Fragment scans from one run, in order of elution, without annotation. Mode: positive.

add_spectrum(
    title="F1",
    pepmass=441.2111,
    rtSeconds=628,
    peak_list=[(89.061, 0.39), (121.062, 0.43), (123.043, 0.55), (137.059, 0.33), (163.075, 0.41), (165.094, 0.35), (177.091, 0.43), (181.084, 1.00), (195.102, 0.57), (209.079, 0.33), (211.096, 0.41), (237.108, 0.47), (239.148, 0.57), (251.124, 0.43), (253.107, 0.32), (255.125, 0.32), (267.123, 0.43), (295.156, 0.38), (315.176, 0.49), (441.217, 0.38)]
)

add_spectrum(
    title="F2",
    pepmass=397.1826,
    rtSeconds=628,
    peak_list=[(89.060, 0.61), (121.064, 1.00), (123.042, 0.65), (133.086, 0.71), (137.061, 0.64), (163.152, 0.40), (193.081, 0.75), (209.079, 0.86), (239.092, 0.41), (283.116, 0.41), (303.311, 0.44), (395.203, 0.37)]
)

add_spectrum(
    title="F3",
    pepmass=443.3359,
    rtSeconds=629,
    peak_list=[(89.059, 0.04), (93.070, 0.04), (121.063, 0.07), (123.042, 0.08), (153.053, 0.04), (165.093, 0.04), (181.084, 0.08), (197.082, 0.04), (221.119, 0.04), (233.188, 0.07), (237.109, 0.05), (251.124, 0.06), (315.183, 0.04), (443.335, 1.00)]
)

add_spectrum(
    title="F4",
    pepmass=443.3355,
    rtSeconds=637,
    peak_list=[(121.064, 0.06), (123.040, 0.12), (137.055, 0.04), (138.064, 0.04), (147.078, 0.07), (151.072, 0.03), (159.117, 0.04), (165.052, 0.04), (165.088, 0.04), (179.071, 0.06), (183.064, 0.04), (195.097, 0.04), (197.077, 0.04), (237.110, 0.09), (255.120, 0.07), (261.128, 0.04), (277.218, 0.05), (315.180, 0.07), (443.333, 1.00)]
)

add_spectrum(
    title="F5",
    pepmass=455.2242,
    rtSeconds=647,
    peak_list=[(89.058, 0.60), (137.059, 0.63), (165.053, 0.42), (181.081, 0.53), (195.106, 0.41), (197.079, 0.53), (207.065, 0.49), (223.099, 0.49), (237.111, 0.46), (239.100, 0.46), (250.113, 0.47), (254.140, 0.42), (295.157, 1.00), (321.133, 0.53), (455.230, 0.48)]
)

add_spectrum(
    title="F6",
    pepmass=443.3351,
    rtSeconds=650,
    peak_list=[(89.062, 0.04), (121.064, 0.08), (133.085, 0.04), (165.095, 0.06), (179.067, 0.04), (181.086, 0.11), (197.081, 0.07), (209.083, 0.05), (237.107, 0.07), (315.178, 0.07), (443.336, 1.00)]
)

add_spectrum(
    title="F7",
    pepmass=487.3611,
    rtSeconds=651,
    peak_list=[(123.041, 0.10), (149.096, 0.05), (165.089, 0.05), (179.069, 0.07), (181.084, 0.07), (193.084, 0.06), (197.082, 0.05), (209.080, 0.09), (277.222, 0.07), (353.156, 0.05), (485.250, 0.06), (487.362, 1.00)]
)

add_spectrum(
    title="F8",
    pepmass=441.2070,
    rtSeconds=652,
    peak_list=[(121.063, 0.37), (123.041, 1.00), (133.085, 0.42), (137.058, 0.30), (177.091, 0.43), (181.087, 0.32), (195.100, 0.39), (197.079, 0.22), (233.189, 0.45), (237.110, 0.38), (267.114, 0.24), (441.211, 0.27)]
)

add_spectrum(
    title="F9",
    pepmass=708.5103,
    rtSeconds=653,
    peak_list=[(439.203, 0.12), (440.203, 0.04), (495.265, 0.80), (496.269, 0.26), (497.277, 0.05), (551.327, 1.00), (552.331, 0.31), (553.335, 0.08), (607.390, 1.00), (608.394, 0.39), (609.397, 0.08), (663.452, 0.77), (664.455, 0.37), (665.461, 0.10), (708.510, 0.25)]
)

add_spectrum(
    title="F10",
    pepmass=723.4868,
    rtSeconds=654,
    peak_list=[(439.202, 0.07), (495.265, 0.39), (496.268, 0.13), (551.328, 0.46), (552.332, 0.17), (553.335, 0.05), (607.390, 0.45), (608.392, 0.19), (609.397, 0.05), (663.453, 0.31), (664.456, 0.13), (685.435, 1.00), (686.438, 0.31), (687.438, 0.04)]
)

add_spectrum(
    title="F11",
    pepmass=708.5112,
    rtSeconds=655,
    peak_list=[(439.204, 0.18), (440.206, 0.04), (495.265, 0.92), (496.269, 0.30), (497.273, 0.05), (551.328, 0.99), (552.331, 0.34), (553.335, 0.09), (607.391, 1.00), (608.395, 0.39), (609.395, 0.08), (663.453, 0.73), (664.456, 0.33), (665.460, 0.08), (708.510, 0.22)]
)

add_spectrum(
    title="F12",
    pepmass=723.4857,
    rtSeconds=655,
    peak_list=[(439.202, 0.06), (495.264, 0.35), (496.270, 0.12), (551.328, 0.41), (552.332, 0.15), (553.331, 0.03), (607.390, 0.36), (608.394, 0.15), (663.454, 0.26), (664.456, 0.10), (685.434, 1.00), (686.439, 0.30), (687.442, 0.03)]
)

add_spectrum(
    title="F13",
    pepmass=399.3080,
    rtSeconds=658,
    peak_list=[(86.096, 0.06), (121.065, 0.18), (123.041, 0.10), (137.056, 0.08), (149.093, 0.05), (165.088, 0.08), (193.083, 0.07), (207.100, 0.06), (209.079, 0.18), (233.190, 0.07), (237.111, 0.06), (251.129, 0.05), (267.120, 0.06), (271.159, 0.10), (399.309, 1.00)]
)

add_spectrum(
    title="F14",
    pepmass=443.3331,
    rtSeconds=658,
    peak_list=[(89.060, 0.04), (121.064, 0.07), (123.040, 0.13), (133.089, 0.04), (137.058, 0.04), (165.052, 0.03), (165.091, 0.05), (181.082, 0.05), (197.076, 0.05), (199.073, 0.04), (221.114, 0.06), (233.184, 0.06), (237.106, 0.04), (255.121, 0.05), (293.133, 0.06), (441.322, 0.05), (443.332, 1.00)]
)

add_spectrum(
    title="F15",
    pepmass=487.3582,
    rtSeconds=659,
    peak_list=[(121.065, 0.04), (123.042, 0.07), (165.090, 0.05), (197.079, 0.04), (485.317, 0.05), (487.359, 1.00)]
)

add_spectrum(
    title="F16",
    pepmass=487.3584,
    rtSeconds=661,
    peak_list=[(123.040, 0.06), (133.087, 0.05), (163.079, 0.04), (181.087, 0.04), (197.078, 0.04), (211.092, 0.04), (485.205, 0.04), (487.360, 1.00)]
)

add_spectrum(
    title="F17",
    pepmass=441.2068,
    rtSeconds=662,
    peak_list=[(89.060, 0.60), (123.042, 0.72), (179.106, 0.37), (191.066, 0.35), (193.084, 1.00), (197.079, 0.67), (209.080, 0.38), (219.105, 0.35), (293.133, 0.53), (311.147, 0.43), (439.233, 0.45), (439.266, 0.46), (441.211, 0.36)]
)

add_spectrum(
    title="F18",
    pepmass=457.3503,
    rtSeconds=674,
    peak_list=[(123.041, 0.13), (137.060, 0.13), (179.064, 0.05), (179.108, 0.07), (181.086, 0.07), (197.081, 0.05), (209.079, 0.06), (237.110, 0.08), (251.127, 0.07), (267.119, 0.11), (269.139, 0.07), (311.145, 0.06), (455.264, 0.06), (457.349, 1.00)]
)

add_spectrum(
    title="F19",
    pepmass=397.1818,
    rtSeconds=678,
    peak_list=[(123.041, 0.67), (181.080, 0.56), (193.083, 0.93), (207.105, 0.42), (209.078, 1.00), (223.096, 0.71), (237.112, 0.52), (395.217, 0.47)]
)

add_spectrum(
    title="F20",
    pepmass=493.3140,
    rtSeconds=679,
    peak_list=[(123.042, 0.10), (210.085, 0.06), (221.113, 0.05), (233.111, 0.06), (283.119, 0.07), (490.342, 0.06), (491.293, 0.09), (493.314, 1.00)]
)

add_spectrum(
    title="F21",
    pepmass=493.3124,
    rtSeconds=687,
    peak_list=[(123.045, 0.06), (251.120, 0.09), (271.110, 0.06), (491.225, 0.08), (491.259, 0.08), (491.296, 0.08), (491.364, 0.06), (493.312, 1.00)]
)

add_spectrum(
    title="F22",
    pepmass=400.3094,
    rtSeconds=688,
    peak_list=[(121.066, 0.39), (123.042, 0.73), (137.057, 0.33), (165.096, 0.47), (183.064, 0.29), (193.085, 0.29), (238.122, 0.30), (251.091, 0.31), (271.153, 0.69), (400.310, 1.00)]
)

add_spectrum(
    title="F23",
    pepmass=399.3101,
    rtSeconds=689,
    peak_list=[(93.070, 0.05), (121.066, 0.10), (123.042, 0.05), (163.076, 0.05), (209.083, 0.11), (399.309, 1.00)]
)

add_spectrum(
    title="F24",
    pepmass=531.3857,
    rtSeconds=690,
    peak_list=[(123.042, 0.09), (151.098, 0.05), (181.083, 0.05), (195.099, 0.05), (197.080, 0.10), (209.124, 0.05), (323.146, 0.06), (529.451, 0.11), (531.386, 1.00)]
)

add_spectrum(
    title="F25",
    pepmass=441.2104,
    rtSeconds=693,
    peak_list=[(89.060, 0.48), (119.087, 0.29), (123.043, 1.00), (137.056, 0.36), (181.084, 0.28), (195.099, 0.53), (209.083, 0.46), (223.098, 0.36), (237.108, 0.53), (237.146, 0.31), (253.135, 0.30), (261.133, 0.27), (295.148, 0.27), (311.145, 0.30), (369.195, 0.27), (441.213, 0.48)]
)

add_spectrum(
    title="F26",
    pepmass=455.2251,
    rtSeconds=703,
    peak_list=[(123.042, 0.48), (137.058, 0.42), (181.084, 0.69), (193.084, 0.36), (197.077, 0.32), (207.102, 0.30), (209.080, 1.00), (211.095, 0.50), (453.228, 0.33), (455.229, 0.35)]
)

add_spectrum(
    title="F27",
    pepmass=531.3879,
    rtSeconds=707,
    peak_list=[(123.041, 0.15), (137.056, 0.05), (165.091, 0.06), (255.119, 0.05), (309.146, 0.05), (529.370, 0.06), (531.387, 1.00)]
)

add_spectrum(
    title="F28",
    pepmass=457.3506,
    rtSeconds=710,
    peak_list=[(123.041, 0.16), (137.056, 0.09), (181.083, 0.06), (197.085, 0.06), (209.079, 0.07), (223.096, 0.07), (235.133, 0.06), (251.096, 0.06), (325.158, 0.05), (455.261, 0.07), (455.338, 0.08), (457.351, 1.00)]
)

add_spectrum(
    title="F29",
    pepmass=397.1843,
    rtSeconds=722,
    peak_list=[(86.096, 0.31), (121.066, 0.34), (133.087, 0.34), (163.072, 0.28), (165.091, 0.27), (179.067, 0.48), (181.083, 0.31), (183.062, 0.41), (195.103, 0.29), (197.076, 0.38), (207.100, 0.29), (209.081, 1.00), (223.097, 0.47), (235.094, 0.37), (237.110, 0.92), (267.120, 0.36), (397.190, 0.40)]
)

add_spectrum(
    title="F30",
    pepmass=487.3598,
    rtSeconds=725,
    peak_list=[(123.041, 0.07), (137.057, 0.04), (165.054, 0.04), (193.082, 0.03), (197.080, 0.07), (209.075, 0.04), (237.110, 0.06), (485.349, 0.03), (487.361, 1.00)]
)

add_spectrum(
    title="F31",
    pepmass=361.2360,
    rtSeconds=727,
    peak_list=[(90.977, 0.11), (158.966, 0.04), (226.955, 0.02), (361.236, 1.00)]
)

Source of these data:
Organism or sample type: Homo sapiens
Instrument: maXis
Treatment: storage in fridge for 24 hours
Material: urine
Project: Urine Storage Study 5.16.22
MassIVE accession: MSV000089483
